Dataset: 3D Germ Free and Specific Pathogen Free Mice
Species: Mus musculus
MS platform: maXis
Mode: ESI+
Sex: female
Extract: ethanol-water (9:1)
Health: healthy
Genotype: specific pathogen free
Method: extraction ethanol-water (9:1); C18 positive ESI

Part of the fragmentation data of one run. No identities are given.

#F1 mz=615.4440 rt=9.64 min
{"data": [[117.0883, 13], [119.0886, 15], [123.1201, 13], [164.9822, 14], [174.0869, 14], [203.0294, 14], [242.8412, 12], [243.1697, 11], [251.1636, 11], [269.1870, 12], [270.1957, 11], [287.9933, 11], [293.9373, 10], [294.1418, 13], [311.2911, 10], [312.3020, 9], [336.1470, 11], [339.2849, 10], [341.3018, 13], [357.1516, 10], [388.8323, 11], [407.2326, 10], [453.2390, 11], [475.3086, 12], [499.1233, 13], [506.1782, 13], [506.8806, 14], [545.3473, 10], [594.3979, 13], [606.5266, 14], [611.8931, 19], [612.3909, 11], [612.8731, 12], [613.3801, 10], [613.4244, 12], [615.4398, 100]]}

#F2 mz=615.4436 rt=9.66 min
{"data": [[63.0528, 13], [87.0446, 13], [89.0591, 12], [116.0711, 13], [125.0911, 13], [137.0983, 12], [161.1342, 9], [174.1681, 15], [177.1400, 20], [183.0379, 11], [184.8848, 10], [213.1104, 16], [231.0586, 10], [243.1512, 15], [291.2377, 10], [311.2854, 15], [312.2881, 14], [341.3093, 12], [342.3089, 9], [356.3446, 10], [357.1932, 10], [362.7864, 11], [364.0293, 12], [367.1307, 14], [401.3415, 16], [459.3026, 10], [473.3260, 10], [485.3419, 16], [535.9832, 15], [545.3615, 14], [587.4159, 11], [611.3734, 15], [612.3864, 12], [613.3297, 13], [613.4740, 10], [615.4445, 100]]}

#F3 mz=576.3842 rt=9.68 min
{"data": [[133.0859, 48], [144.0768, 14], [150.1352, 17], [166.0921, 15], [175.0982, 15], [177.1083, 24], [183.1186, 14], [187.0045, 15], [253.2758, 13], [269.0306, 11], [275.1359, 18], [286.0807, 18], [291.8249, 11], [300.7897, 12], [313.2796, 11], [327.2451, 11], [331.1655, 12], [342.3458, 13], [347.1698, 14], [361.0242, 12], [377.3360, 13], [397.1829, 15], [421.2389, 11], [454.0734, 11], [478.3363, 11], [515.4153, 12], [533.3312, 12], [536.3331, 18], [538.7850, 13], [565.4016, 13], [573.2085, 13], [573.3666, 23], [573.4094, 14], [573.4560, 11], [574.4328, 12], [576.3835, 100]]}

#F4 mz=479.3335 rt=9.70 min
{"data": [[123.0430, 11], [125.0955, 12], [141.0459, 10], [141.0742, 12], [176.0595, 11], [185.0090, 13], [195.0623, 13], [197.0245, 9], [197.0719, 11], [235.1435, 17], [242.1602, 15], [244.8558, 11], [245.1545, 9], [248.8033, 12], [284.9888, 13], [287.8585, 10], [294.1385, 9], [311.2281, 8], [324.2957, 11], [331.9762, 11], [355.7668, 12], [356.3257, 8], [363.1763, 13], [367.3439, 15], [385.0239, 14], [414.4529, 11], [417.4327, 11], [419.2542, 10], [421.2469, 11], [431.3142, 12], [431.3514, 10], [441.2982, 13], [476.2886, 12], [477.3217, 10], [477.8126, 9], [479.3326, 100]]}

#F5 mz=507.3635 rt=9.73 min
{"data": [[87.0576, 14], [151.1119, 15], [155.0460, 11], [157.0997, 9], [163.9320, 14], [184.8793, 9], [195.0956, 13], [229.1407, 9], [235.1679, 12], [251.1227, 21], [252.1348, 10], [258.2156, 14], [267.1460, 9], [278.0814, 11], [305.2637, 14], [313.2653, 7], [313.3110, 15], [314.2054, 10], [314.2880, 9], [355.1671, 11], [381.3156, 9], [400.2827, 9], [409.2770, 14], [416.2314, 8], [419.2134, 9], [445.3808, 12], [452.3169, 8], [457.3831, 7], [458.2678, 14], [459.3493, 11], [469.2736, 9], [470.3939, 8], [504.2844, 14], [505.3262, 19], [505.3870, 12], [507.3636, 100]]}

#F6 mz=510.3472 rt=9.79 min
{"data": [[89.0598, 15], [125.0933, 11], [133.0829, 11], [140.0702, 13], [171.1203, 11], [188.1043, 13], [193.0437, 11], [204.9857, 14], [229.7521, 15], [232.1083, 11], [232.1295, 15], [256.2664, 14], [282.2739, 12], [284.8178, 13], [286.8342, 16], [296.8791, 13], [297.2115, 12], [306.8914, 11], [308.1917, 14], [324.8043, 11], [367.3326, 13], [375.1997, 11], [377.2162, 12], [380.2375, 11], [409.3778, 11], [417.4085, 11], [425.2179, 11], [453.7853, 11], [454.7852, 12], [458.0297, 12], [465.3985, 16], [469.3450, 12], [489.8103, 12], [507.3679, 36], [508.3681, 16], [510.3439, 100]]}

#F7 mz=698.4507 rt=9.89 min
{"data": [[87.0434, 57], [133.0784, 44], [145.0854, 50], [159.1370, 48], [162.9131, 40], [170.1154, 46], [184.0770, 46], [190.9048, 87], [200.1277, 59], [201.1222, 65], [203.1272, 100], [204.8862, 57], [206.1372, 50], [229.1409, 56], [234.1510, 68], [255.1565, 56], [279.2663, 53], [281.2963, 38], [304.8264, 58], [309.1732, 38], [316.7301, 56], [331.1945, 53], [341.2984, 41], [429.2858, 45], [440.3445, 41], [447.7125, 41], [543.3720, 38], [573.4894, 40], [658.0200, 38], [664.4650, 38], [682.6508, 42], [695.3928, 55], [695.8908, 41], [695.9747, 61], [696.3786, 44], [698.4449, 88]]}

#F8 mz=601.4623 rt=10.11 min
{"data": [[89.0610, 12], [95.0838, 10], [143.1168, 10], [147.1013, 10], [177.0105, 7], [177.1110, 7], [178.9996, 8], [184.8956, 8], [190.9037, 8], [216.9260, 8], [222.1420, 7], [226.9469, 7], [234.1449, 6], [248.9854, 6], [267.0877, 9], [293.2019, 8], [301.1173, 6], [344.7702, 6], [349.1505, 8], [352.2551, 7], [371.1793, 10], [389.2443, 11], [433.3770, 10], [435.7971, 13], [442.3031, 9], [442.7254, 8], [445.2008, 10], [465.0078, 8], [475.4110, 6], [498.1517, 7], [546.2487, 7], [557.4888, 6], [591.4169, 6], [595.6155, 7], [599.8291, 9], [601.4630, 100]]}

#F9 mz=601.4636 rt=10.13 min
{"data": [[87.0465, 14], [90.9771, 11], [96.9223, 8], [110.1103, 9], [162.0565, 8], [184.2123, 9], [191.0382, 11], [202.1552, 8], [222.1152, 10], [233.8985, 7], [241.0294, 9], [249.0762, 13], [267.0583, 11], [270.9249, 9], [284.8077, 9], [303.2354, 7], [307.1839, 8], [314.8647, 7], [330.9592, 8], [349.1651, 7], [359.1531, 10], [375.0495, 11], [406.3547, 8], [407.8829, 13], [429.1949, 10], [455.3745, 11], [457.2769, 7], [459.0214, 9], [463.3842, 8], [492.1754, 7], [508.2198, 12], [557.5024, 7], [574.9085, 12], [576.0959, 12], [598.3982, 8], [601.4655, 100]]}

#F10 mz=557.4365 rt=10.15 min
{"data": [[84.0879, 6], [108.0404, 7], [115.0751, 8], [135.0022, 7], [147.1180, 7], [154.0697, 6], [223.1116, 5], [232.2262, 5], [261.3264, 7], [269.8656, 7], [273.1870, 6], [282.8182, 6], [297.3139, 5], [299.0027, 10], [302.2528, 5], [316.7473, 5], [329.0270, 9], [344.1794, 7], [345.0798, 6], [370.3022, 8], [387.7940, 5], [427.7955, 6], [445.2547, 9], [446.3711, 7], [464.7842, 5], [480.7933, 8], [498.9943, 6], [515.2974, 6], [516.3493, 6], [518.9498, 6], [521.5615, 6], [554.8439, 6], [555.4070, 5], [555.5465, 6], [555.8745, 7], [557.4365, 100]]}

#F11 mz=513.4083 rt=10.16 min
{"data": [[92.0457, 9], [107.9701, 13], [141.0764, 10], [159.0791, 8], [184.8873, 6], [207.0970, 9], [213.0115, 8], [218.9417, 7], [228.2341, 11], [235.8205, 6], [244.0538, 8], [285.1866, 8], [289.2191, 9], [318.7848, 6], [319.8149, 7], [327.1871, 8], [334.0799, 10], [336.8105, 11], [345.3901, 10], [346.1404, 7], [354.8111, 10], [371.1558, 7], [378.7810, 8], [399.7974, 7], [411.2618, 9], [417.2578, 11], [418.0987, 6], [426.7841, 9], [429.9114, 6], [459.4172, 9], [469.3060, 6], [469.4068, 10], [487.3492, 12], [496.4023, 11], [511.3611, 7], [513.4105, 100]]}

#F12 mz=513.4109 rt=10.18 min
{"data": [[140.1477, 6], [142.1315, 6], [168.9169, 6], [174.8772, 6], [181.9475, 6], [190.1900, 5], [223.1353, 5], [251.8350, 4], [262.8615, 5], [273.7952, 5], [280.8594, 4], [283.2623, 10], [286.8239, 4], [299.1162, 5], [307.1488, 5], [310.8037, 4], [326.8026, 4], [336.8141, 5], [342.1836, 5], [354.8112, 5], [371.1558, 4], [372.1599, 4], [401.7594, 5], [408.7944, 4], [411.2094, 5], [417.2700, 5], [426.7848, 4], [445.8170, 4], [453.3277, 5], [469.3093, 10], [472.4611, 5], [473.1700, 5], [478.4773, 6], [511.7613, 5], [511.8128, 5], [513.4111, 100]]}

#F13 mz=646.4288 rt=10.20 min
{"data": [[99.0811, 8], [107.9682, 9], [127.1202, 13], [157.1210, 8], [189.1609, 9], [190.8927, 10], [205.0911, 7], [207.1030, 8], [216.1654, 8], [264.2699, 8], [267.1592, 8], [282.3241, 16], [293.2257, 8], [308.8156, 8], [313.1425, 9], [313.2669, 8], [322.7156, 9], [333.2126, 9], [341.3094, 9], [351.0586, 8], [363.2183, 7], [372.2255, 8], [420.0078, 8], [475.4174, 8], [531.4829, 8], [547.6341, 8], [587.5414, 11], [600.6814, 11], [611.1279, 9], [630.7178, 9], [641.2350, 8], [643.4484, 15], [643.5253, 9], [644.4594, 19], [644.5918, 11], [646.4252, 100]]}

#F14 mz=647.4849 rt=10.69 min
{"data": [[123.8780, 6], [169.0542, 6], [172.9611, 5], [195.0986, 6], [207.1011, 6], [216.9260, 10], [235.1307, 5], [262.8458, 6], [264.2722, 5], [275.2013, 5], [276.2054, 5], [313.2797, 7], [314.2727, 6], [333.2059, 13], [335.0440, 8], [335.2221, 20], [335.2673, 6], [337.2307, 5], [342.7740, 6], [343.1850, 5], [362.9381, 7], [385.1920, 6], [389.2194, 13], [390.2569, 5], [391.2417, 8], [392.2400, 9], [393.2195, 6], [397.9718, 5], [453.2522, 5], [495.8297, 5], [507.3630, 5], [533.0056, 5], [602.5636, 6], [645.4682, 100], [645.5587, 11], [647.4839, 78]]}

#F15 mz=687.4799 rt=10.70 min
{"data": [[90.9791, 16], [109.1052, 11], [165.0948, 11], [173.1180, 13], [186.1384, 12], [190.9093, 14], [201.1053, 13], [203.1089, 13], [203.1284, 15], [242.8663, 11], [284.8180, 11], [287.1813, 11], [298.0518, 11], [309.1243, 10], [333.2345, 12], [355.9359, 13], [384.7357, 12], [394.2411, 11], [405.2239, 10], [406.2189, 9], [424.2718, 13], [434.2590, 15], [437.1885, 10], [446.2753, 12], [457.2646, 12], [483.8719, 11], [493.3857, 10], [496.3477, 10], [515.3705, 29], [519.2678, 10], [541.9598, 14], [611.3788, 12], [671.2212, 10], [685.1462, 11], [685.4319, 24], [687.4777, 100]]}

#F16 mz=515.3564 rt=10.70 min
{"data": [[89.0048, 10], [169.0826, 9], [176.0650, 12], [226.8898, 8], [228.2362, 7], [229.1470, 8], [251.2332, 8], [257.2704, 8], [277.8033, 8], [281.8268, 7], [283.2635, 7], [284.2661, 10], [284.8146, 9], [318.7965, 8], [319.7858, 10], [326.8210, 9], [328.1844, 7], [336.7964, 8], [347.0366, 7], [347.2181, 7], [349.0429, 7], [349.2360, 7], [363.1653, 7], [371.1717, 9], [382.7925, 7], [390.9916, 7], [426.8347, 8], [453.0153, 8], [457.1541, 10], [469.3232, 8], [470.3196, 8], [473.2686, 9], [495.4137, 7], [498.4802, 8], [512.5179, 11], [515.3530, 100]]}

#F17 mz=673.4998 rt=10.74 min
{"data": [[87.0418, 7], [137.1100, 7], [184.8848, 6], [203.1259, 8], [208.8891, 8], [255.1934, 7], [258.1648, 7], [260.9799, 7], [268.9590, 7], [307.2294, 8], [333.2005, 20], [333.2562, 8], [334.2061, 13], [335.2166, 18], [336.2194, 8], [338.7948, 8], [339.2864, 6], [339.3292, 7], [343.7928, 6], [344.2648, 7], [389.2321, 14], [391.2479, 10], [392.2504, 7], [393.2825, 7], [395.2995, 6], [455.8374, 6], [586.3231, 7], [589.3931, 7], [592.3697, 6], [635.3842, 7], [648.3117, 7], [669.9296, 12], [671.1026, 7], [671.4857, 100], [671.5948, 8], [673.5018, 95]]}

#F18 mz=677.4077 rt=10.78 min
{"data": [[87.0428, 12], [94.8997, 16], [96.0807, 13], [108.0818, 15], [135.0069, 14], [158.9640, 16], [177.8047, 15], [184.8766, 12], [215.1407, 12], [216.9200, 14], [224.1462, 11], [233.1664, 12], [278.1909, 17], [304.9929, 13], [335.2106, 17], [350.3883, 12], [373.2347, 22], [389.2441, 12], [423.7885, 12], [475.2784, 14], [487.3277, 12], [503.3157, 12], [507.3598, 11], [559.4238, 12], [572.2996, 11], [598.8604, 14], [631.4086, 12], [633.4462, 12], [659.1165, 14], [673.4814, 13], [674.4433, 12], [674.5027, 37], [675.3315, 11], [675.4484, 23], [675.5102, 20], [677.4061, 100]]}

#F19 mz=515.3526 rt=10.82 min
{"data": [[80.9550, 12], [83.0847, 14], [145.0972, 12], [177.0922, 11], [190.9007, 11], [215.0297, 12], [229.0654, 13], [233.0690, 13], [246.9410, 10], [252.8707, 11], [267.9814, 11], [280.9959, 15], [283.2531, 13], [291.8163, 15], [303.0413, 12], [305.9793, 10], [311.0420, 11], [318.7884, 10], [327.1943, 11], [336.8054, 12], [349.2317, 11], [355.8266, 11], [377.1888, 11], [389.2634, 12], [407.3688, 11], [423.2848, 10], [428.2643, 10], [444.7921, 10], [445.1288, 12], [459.3575, 12], [471.3253, 12], [473.3817, 11], [491.3727, 10], [513.1923, 14], [513.4130, 36], [515.3531, 100]]}

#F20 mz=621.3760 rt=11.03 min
{"data": [[105.0002, 10], [143.0456, 9], [170.9697, 13], [191.1374, 13], [220.8641, 11], [226.9542, 12], [311.2917, 10], [311.9865, 13], [313.1804, 100], [314.1802, 19], [314.9992, 9], [315.1757, 11], [317.2116, 9], [348.3378, 14], [352.8265, 13], [353.8129, 9], [356.2587, 10], [422.2395, 10], [425.1651, 9], [449.3252, 9], [484.2570, 13], [492.2864, 11], [496.9771, 9], [499.1819, 10], [521.7760, 13], [553.3860, 57], [554.3926, 25], [554.9997, 9], [555.4061, 30], [574.3694, 9], [577.3809, 10], [580.1163, 10], [616.7483, 12], [617.4747, 9], [619.3651, 68], [621.3677, 20]]}

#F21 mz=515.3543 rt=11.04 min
{"data": [[80.9480, 12], [90.9829, 19], [135.0042, 15], [136.0230, 11], [140.9753, 12], [178.0648, 10], [186.8606, 9], [197.0778, 11], [206.9001, 11], [207.0202, 11], [210.1322, 15], [229.2826, 11], [235.9920, 10], [257.2650, 9], [277.1544, 9], [287.0837, 11], [291.1193, 9], [291.8015, 10], [319.1441, 13], [321.3924, 13], [336.8076, 10], [337.8079, 9], [371.1720, 9], [403.2158, 9], [408.7792, 10], [412.2671, 11], [425.2962, 11], [427.7924, 13], [428.7426, 12], [447.1620, 19], [473.3396, 13], [491.3033, 11], [513.3873, 9], [513.4321, 11], [513.5267, 9], [515.3540, 100]]}

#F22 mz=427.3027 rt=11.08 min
{"data": [[49.0617, 15], [133.0874, 12], [135.0034, 9], [142.9384, 10], [147.0168, 10], [149.0944, 11], [165.0858, 11], [167.0748, 14], [167.9161, 8], [177.1187, 11], [184.8819, 13], [189.0568, 11], [189.1334, 16], [190.9008, 14], [191.0986, 10], [205.1245, 9], [214.0137, 11], [216.9258, 9], [230.2011, 10], [236.9943, 9], [251.1604, 10], [256.8916, 8], [267.7441, 15], [280.0505, 13], [292.8953, 10], [304.9684, 11], [316.1180, 8], [357.1516, 20], [359.2132, 10], [371.1567, 9], [371.1866, 13], [386.1753, 15], [417.9241, 9], [425.3005, 19], [425.3587, 9], [427.3073, 100]]}

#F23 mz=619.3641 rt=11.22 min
{"data": [[80.9478, 13], [87.9742, 15], [115.9659, 11], [119.0429, 13], [140.0699, 12], [154.9913, 15], [164.9003, 15], [196.8791, 12], [213.0084, 15], [218.9150, 12], [281.9128, 12], [283.1357, 18], [288.1549, 15], [288.9417, 11], [307.7550, 13], [314.9983, 12], [349.9227, 14], [367.1948, 14], [417.2371, 11], [426.3368, 12], [472.8322, 11], [493.3660, 14], [497.2902, 13], [512.9802, 12], [558.0038, 11], [573.3470, 44], [577.9859, 12], [594.9061, 11], [596.9102, 11], [615.8531, 15], [616.4671, 13], [616.5786, 36], [617.4197, 13], [617.5071, 14], [617.6452, 15], [619.3631, 100]]}

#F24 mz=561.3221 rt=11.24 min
{"data": [[110.0328, 10], [123.1132, 7], [132.9908, 9], [158.9560, 9], [173.0154, 10], [177.1078, 11], [209.0780, 9], [216.9223, 9], [223.2834, 9], [226.9459, 10], [276.0326, 17], [286.8098, 11], [310.9678, 9], [402.2209, 7], [412.1968, 8], [425.0199, 7], [427.2932, 8], [437.1744, 10], [457.2822, 20], [463.0365, 10], [493.2331, 8], [501.3941, 9], [507.8331, 10], [511.2253, 9], [513.3354, 12], [513.3849, 9], [515.3279, 23], [532.3063, 9], [546.0472, 10], [558.1113, 11], [558.4025, 8], [558.6186, 11], [559.3777, 53], [559.5150, 100], [559.5981, 17], [561.3245, 56]]}

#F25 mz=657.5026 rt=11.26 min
{"data": [[80.9513, 18], [90.9731, 21], [120.9874, 20], [156.9350, 17], [158.9610, 13], [166.0867, 15], [185.8883, 16], [198.8642, 17], [198.9174, 15], [216.9208, 31], [218.9707, 16], [226.9516, 28], [254.9862, 17], [256.9038, 13], [279.2321, 15], [284.8136, 17], [319.0895, 17], [319.2245, 44], [320.2268, 13], [322.0257, 17], [335.2466, 15], [353.8974, 18], [375.2462, 21], [411.1361, 22], [468.9711, 14], [493.0168, 16], [528.9408, 13], [530.9772, 13], [536.9070, 13], [561.3610, 13], [619.2215, 13], [648.2943, 14], [654.9192, 17], [655.4911, 100], [655.6896, 13], [657.4999, 33]]}

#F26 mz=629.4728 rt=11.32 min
{"data": [[118.0864, 10], [134.0202, 10], [158.9640, 12], [163.0018, 9], [188.0279, 10], [190.9696, 11], [192.0947, 12], [199.1311, 9], [218.9184, 11], [222.9515, 11], [226.9465, 13], [232.9813, 9], [238.8894, 8], [242.8444, 12], [252.8804, 10], [257.0352, 8], [287.1979, 9], [294.9915, 12], [295.1315, 8], [296.9202, 8], [301.2104, 9], [311.2527, 11], [313.2830, 9], [317.1971, 8], [323.9665, 9], [346.8068, 8], [347.0697, 12], [371.1715, 10], [373.2347, 12], [380.8307, 12], [416.8928, 9], [419.3194, 9], [422.9868, 10], [459.4091, 13], [621.7833, 8], [629.4743, 100]]}

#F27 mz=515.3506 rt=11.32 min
{"data": [[135.0000, 11], [138.0589, 11], [145.9030, 17], [158.9715, 13], [163.0856, 12], [176.0741, 15], [210.0570, 12], [252.9913, 14], [256.2570, 13], [257.2743, 11], [278.8843, 16], [281.0396, 10], [287.7979, 10], [288.2432, 10], [291.1190, 13], [296.9990, 8], [311.3825, 13], [313.1036, 8], [318.7852, 12], [330.2003, 10], [337.8477, 9], [357.1406, 11], [387.2623, 9], [390.3980, 10], [400.7682, 10], [415.8098, 12], [425.2957, 9], [431.1203, 13], [469.3056, 11], [470.3066, 14], [470.5752, 10], [473.2655, 10], [474.0659, 10], [489.8366, 11], [513.4000, 9], [515.3558, 100]]}

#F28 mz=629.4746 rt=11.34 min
{"data": [[109.1010, 7], [158.9640, 13], [162.9917, 7], [177.0633, 9], [188.0334, 8], [207.0286, 8], [227.1263, 7], [252.9121, 7], [254.9838, 6], [263.7230, 7], [266.8506, 7], [268.8253, 7], [273.1381, 8], [281.2896, 8], [283.8860, 6], [317.2038, 22], [320.2242, 7], [329.0383, 6], [355.8833, 8], [365.2630, 6], [371.1601, 6], [373.2323, 10], [405.8462, 6], [410.8190, 9], [417.3964, 7], [459.0344, 7], [485.2719, 8], [497.0209, 8], [497.3267, 10], [509.8256, 9], [554.1987, 7], [585.4014, 7], [589.3495, 7], [627.5963, 8], [629.4736, 100]]}

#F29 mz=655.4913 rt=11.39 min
{"data": [[90.9810, 6], [135.0094, 6], [158.9617, 7], [161.1673, 6], [164.9263, 6], [176.0809, 6], [177.1349, 7], [200.9702, 6], [226.9462, 7], [238.1621, 6], [274.9285, 5], [284.1778, 7], [284.8114, 7], [294.2076, 6], [302.9728, 6], [317.2140, 8], [319.2282, 12], [327.0548, 6], [327.7922, 6], [339.3075, 6], [357.0245, 7], [372.7591, 6], [373.1392, 6], [373.2352, 6], [377.2050, 6], [381.2891, 6], [382.9989, 6], [411.2829, 6], [427.9897, 6], [428.9443, 6], [444.9915, 6], [455.5025, 7], [488.9621, 6], [608.5856, 6], [617.0840, 7], [655.4911, 100]]}

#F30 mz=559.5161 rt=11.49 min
{"data": [[107.9681, 13], [111.0906, 10], [133.0897, 15], [140.0724, 12], [158.9663, 20], [203.1285, 11], [216.9257, 25], [218.9182, 11], [226.9564, 19], [226.9852, 13], [229.2129, 11], [234.9788, 11], [259.0211, 11], [265.0641, 9], [290.9458, 13], [311.2910, 11], [324.8613, 11], [343.7739, 12], [346.7954, 12], [352.7921, 9], [353.0199, 14], [359.1340, 12], [368.0260, 12], [374.0105, 12], [378.8275, 9], [386.7770, 12], [396.8260, 12], [420.9733, 12], [421.2314, 9], [425.0699, 11], [436.5230, 13], [524.1251, 9], [551.5759, 9], [553.1550, 13], [557.4515, 9], [559.5162, 100]]}

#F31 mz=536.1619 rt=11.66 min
{"data": [[90.9789, 17], [149.0461, 24], [167.0576, 13], [216.9519, 14], [221.0822, 16], [223.0580, 13], [228.9540, 15], [250.9617, 15], [260.8316, 15], [262.2505, 52], [262.9580, 14], [263.2589, 16], [281.0533, 39], [282.0545, 21], [282.2783, 28], [283.0486, 13], [283.2796, 20], [297.0773, 12], [299.0598, 100], [300.0591, 27], [319.0012, 15], [332.8311, 15], [359.0251, 26], [360.0309, 13], [361.7907, 13], [369.9961, 13], [371.1518, 12], [381.8045, 22], [415.0326, 30], [415.8116, 13], [416.0362, 23], [438.2189, 15], [453.7807, 19], [495.0455, 14], [503.1041, 17], [518.4968, 20]]}

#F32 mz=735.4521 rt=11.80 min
{"data": [[95.0839, 11], [140.0728, 13], [148.9589, 12], [194.9738, 12], [201.1168, 15], [210.0401, 11], [218.9217, 13], [222.9667, 17], [226.9503, 37], [252.8745, 13], [269.2267, 13], [276.8766, 13], [294.9373, 11], [298.8007, 13], [300.9797, 13], [312.8720, 11], [337.1179, 14], [354.9132, 11], [366.0200, 14], [371.2065, 12], [392.8810, 11], [393.2553, 13], [406.9487, 12], [443.2364, 11], [472.2937, 12], [507.2039, 13], [533.0015, 12], [583.3000, 16], [598.3167, 11], [611.4481, 12], [624.9706, 13], [652.9823, 13], [665.4609, 11], [699.9510, 16], [733.5029, 14], [735.4582, 100]]}

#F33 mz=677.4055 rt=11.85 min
{"data": [[57.0215, 11], [87.0464, 15], [107.9743, 11], [120.9877, 10], [132.9866, 12], [133.0783, 12], [135.0138, 15], [149.0920, 14], [216.9273, 11], [226.9584, 13], [227.0662, 10], [233.1784, 11], [254.9613, 11], [282.0734, 11], [314.8784, 12], [317.9302, 11], [335.2183, 11], [337.0624, 10], [342.8643, 10], [371.1521, 15], [404.9253, 12], [414.8900, 11], [433.3021, 10], [439.1311, 14], [468.9076, 10], [506.7910, 12], [538.2357, 12], [567.7338, 12], [611.4517, 10], [629.3300, 11], [633.4108, 12], [634.1865, 12], [638.3231, 14], [675.5165, 11], [675.8530, 10], [677.4134, 100]]}

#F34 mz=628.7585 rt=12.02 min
{"data": [[117.0977, 63], [132.9636, 33], [157.1271, 56], [175.1270, 43], [184.9008, 40], [186.1203, 81], [189.0814, 40], [206.8997, 37], [216.9257, 45], [226.9508, 100], [233.1814, 43], [273.1877, 60], [286.8532, 66], [311.8244, 36], [312.0385, 40], [313.1949, 40], [353.2537, 42], [361.2656, 38], [389.2400, 42], [396.9845, 37], [403.9458, 52], [423.0478, 44], [453.3997, 42], [486.1345, 41], [494.8336, 44], [495.3289, 43], [503.3556, 37], [525.0038, 35], [542.9452, 40], [563.3893, 40], [586.4667, 69], [587.0222, 36], [602.6652, 47], [611.2796, 41], [625.3817, 40], [626.6499, 36]]}

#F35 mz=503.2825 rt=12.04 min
{"data": [[89.0123, 16], [99.0792, 10], [118.8438, 13], [123.0365, 11], [134.0249, 14], [135.9835, 11], [136.8891, 10], [140.9540, 17], [154.9744, 14], [162.0491, 13], [169.0801, 15], [180.1104, 11], [184.8892, 21], [233.0847, 13], [242.9314, 10], [252.8775, 12], [253.9059, 10], [263.1360, 13], [284.2313, 14], [287.1308, 11], [341.2178, 16], [364.2573, 9], [365.3165, 13], [371.1489, 10], [375.1808, 9], [379.1688, 10], [381.3239, 9], [399.2511, 9], [411.2877, 11], [414.8056, 12], [417.2505, 9], [426.2724, 12], [444.2746, 12], [457.2775, 31], [458.2812, 21], [503.2840, 100]]}

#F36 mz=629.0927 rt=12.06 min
{"data": [[117.0904, 42], [158.9624, 84], [163.1464, 37], [186.1309, 57], [200.9528, 38], [201.0120, 43], [215.1368, 58], [216.9198, 49], [217.9281, 40], [218.9388, 37], [226.9515, 100], [273.1987, 41], [277.1009, 34], [282.9821, 36], [296.8788, 42], [362.9185, 39], [371.2439, 53], [385.2226, 43], [408.8667, 48], [416.9655, 42], [425.1682, 39], [431.3015, 44], [446.8837, 44], [449.9945, 47], [501.3817, 39], [502.0318, 37], [519.3032, 37], [544.9340, 49], [549.9664, 40], [586.0093, 36], [588.9993, 65], [590.9472, 42], [610.8716, 50], [625.3915, 37], [626.2219, 45], [627.5010, 43]]}

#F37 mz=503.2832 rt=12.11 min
{"data": [[90.9809, 12], [120.9834, 11], [121.0971, 9], [135.0000, 8], [153.0894, 9], [164.9031, 14], [168.0733, 8], [174.0161, 10], [175.0350, 10], [184.8907, 25], [197.0161, 8], [198.8703, 10], [217.0986, 10], [218.1073, 9], [232.8841, 11], [243.0953, 9], [252.8835, 8], [268.0500, 8], [270.9870, 10], [284.8177, 11], [292.1203, 9], [298.9754, 9], [303.2318, 9], [337.1062, 10], [346.1888, 9], [371.1637, 8], [377.0307, 13], [388.0018, 8], [396.2364, 13], [399.2297, 11], [457.2804, 17], [458.2820, 15], [458.6934, 8], [501.3236, 19], [501.3718, 25], [503.2820, 100]]}

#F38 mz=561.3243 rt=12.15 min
{"data": [[80.9459, 11], [87.0443, 10], [90.9757, 9], [104.8877, 11], [130.9151, 10], [134.0151, 10], [148.9411, 13], [158.9634, 20], [160.9646, 9], [176.0646, 13], [181.0793, 12], [184.8814, 19], [232.8925, 16], [242.2925, 12], [252.2477, 9], [252.8763, 11], [253.8129, 14], [254.9891, 14], [256.9100, 10], [289.0053, 13], [309.9868, 11], [310.3124, 10], [358.1505, 11], [376.1615, 14], [395.8909, 14], [439.3339, 9], [446.9707, 13], [461.2755, 11], [473.2724, 13], [502.9929, 14], [503.4611, 11], [515.3027, 9], [559.3768, 58], [559.5154, 89], [559.5926, 13], [561.3217, 100]]}

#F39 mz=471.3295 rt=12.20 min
{"data": [[90.9790, 14], [104.9695, 9], [135.0023, 11], [150.9278, 13], [158.9639, 13], [176.0701, 10], [200.8600, 7], [200.9699, 9], [218.9242, 9], [268.9555, 10], [268.9914, 10], [280.9962, 9], [289.1686, 10], [293.0316, 7], [303.0934, 11], [319.2324, 13], [386.9767, 9], [388.0019, 11], [396.1573, 12], [405.9861, 8], [407.2620, 9], [413.2762, 6], [425.3144, 10], [426.3375, 12], [427.2669, 13], [445.2718, 8], [468.2924, 15], [469.2325, 11], [469.3973, 19], [471.3273, 100]]}

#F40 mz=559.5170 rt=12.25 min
{"data": [[87.0437, 11], [90.9764, 27], [118.9673, 12], [142.9386, 11], [158.9597, 25], [160.0386, 11], [164.9109, 15], [176.0703, 12], [189.0188, 11], [209.1219, 16], [217.0812, 12], [221.0088, 11], [223.0733, 11], [226.9541, 24], [252.9643, 11], [293.2462, 11], [294.9381, 11], [295.8356, 11], [320.2671, 11], [353.1325, 14], [359.2438, 11], [391.6798, 12], [457.2731, 11], [499.5237, 11], [513.3598, 13], [515.3232, 29], [516.3138, 25], [518.9825, 11], [524.9590, 11], [539.6901, 13], [550.6233, 12], [551.6251, 21], [553.3896, 11], [553.8714, 11], [557.4392, 18], [559.5200, 100]]}
